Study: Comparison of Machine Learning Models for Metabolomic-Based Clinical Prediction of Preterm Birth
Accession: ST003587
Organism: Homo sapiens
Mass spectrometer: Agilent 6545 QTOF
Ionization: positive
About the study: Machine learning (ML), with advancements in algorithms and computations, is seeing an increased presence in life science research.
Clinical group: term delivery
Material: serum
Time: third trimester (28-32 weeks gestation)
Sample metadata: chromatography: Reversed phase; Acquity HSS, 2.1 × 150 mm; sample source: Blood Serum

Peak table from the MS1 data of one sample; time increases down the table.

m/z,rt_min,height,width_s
285.203,9.02,1.4e3,4
564.378,9.02,1.2e3,10
253.631,9.02,3.3e3,4
520.321,9.03,9.7e2,13
295.188,9.03,7.4e2,11
393.222,9.04,2.2e3,6
805.411,9.04,1.3e3,4
498.809,9.04,7.6e2,11
303.119,9.04,6.3e2,10
473.816,9.04,6.0e2,14
379.171,9.04,2.0e3,5
311.160,9.04,1.2e3,5
558.419,9.05,6.9e2,11
369.225,9.05,1.1e3,4
476.796,9.05,9.9e2,11
310.234,9.05,7.1e2,4
359.218,9.07,2.5e3,4
239.161,9.07,1.4e3,3
476.293,9.08,1.8e3,12
212.200,9.08,1.6e3,3
224.143,9.08,1.2e3,3
122.096,9.09,1.2e3,7
191.162,9.09,6.1e2,6
247.166,9.09,1.7e3,5
121.089,9.09,9.2e2,5
198.185,9.10,1.2e3,3
454.281,9.11,2.3e3,13
279.192,9.11,1.1e3,9
269.077,9.11,6.0e2,3
219.137,9.12,1.4e3,4
241.119,9.12,8.3e2,3
329.171,9.12,7.3e2,4
190.159,9.13,3.3e3,6
274.179,9.13,2.0e3,4
307.223,9.13,1.4e3,7
335.218,9.13,7.0e2,8
251.162,9.13,6.0e2,9
451.803,9.14,7.2e2,13
344.314,9.14,2.8e3,4
454.782,9.14,1.1e3,12
331.150,9.14,9.0e2,4
292.189,9.15,7.9e2,6
514.393,9.15,6.6e2,10
494.322,9.16,2.2e3,4
516.305,9.16,8.9e2,3
540.304,9.17,2.4e3,4
303.192,9.17,2.0e3,4
278.638,9.17,1.8e3,4
266.638,9.17,6.3e2,5
411.197,9.17,3.1e3,10
429.790,9.17,8.4e2,12
425.213,9.18,1.3e3,4
335.160,9.18,3.0e3,4
275.161,9.18,9.5e2,5
259.166,9.18,7.3e2,11
432.268,9.20,2.8e3,13
327.212,9.20,6.9e2,5
341.171,9.20,6.1e2,11
540.246,9.20,1.1e3,3
564.304,9.21,1.7e3,4
290.638,9.21,1.6e3,4
365.170,9.21,1.3e3,5
495.189,9.21,9.7e2,4
407.777,9.21,7.3e2,14
470.367,9.21,6.3e2,11
385.196,9.22,1.0e3,6
249.145,9.22,8.5e2,5
512.215,9.22,6.2e2,3
360.309,9.22,4.4e3,4
445.278,9.22,4.0e3,3
242.116,9.22,3.3e3,4
427.267,9.22,1.5e3,4
476.325,9.22,1.2e3,10
462.304,9.22,1.0e3,4
297.241,9.22,8.6e2,4
191.179,9.23,4.8e3,4
235.166,9.23,2.5e3,10
135.116,9.23,2.1e3,4
209.189,9.23,1.3e3,3
483.225,9.23,1.1e3,4
489.242,9.23,1.0e3,3
253.215,9.24,1.4e3,4
353.207,9.24,1.1e3,5
175.604,9.24,5.9e2,5
410.255,9.25,2.7e3,13
319.187,9.25,1.4e3,4
315.191,9.26,1.2e3,4
797.521,9.26,1.0e3,11
73.064,9.26,9.3e2,4
145.122,9.26,1.3e3,4
334.293,9.26,1.2e3,4
397.254,9.26,1.1e3,4
289.236,9.27,1.4e3,4
511.286,9.27,1.1e3,5
593.366,9.27,9.0e2,12
452.275,9.27,7.8e2,4
754.498,9.28,7.4e2,11
439.228,9.28,2.6e3,4
272.257,9.28,1.0e3,5
186.185,9.29,4.0e3,3
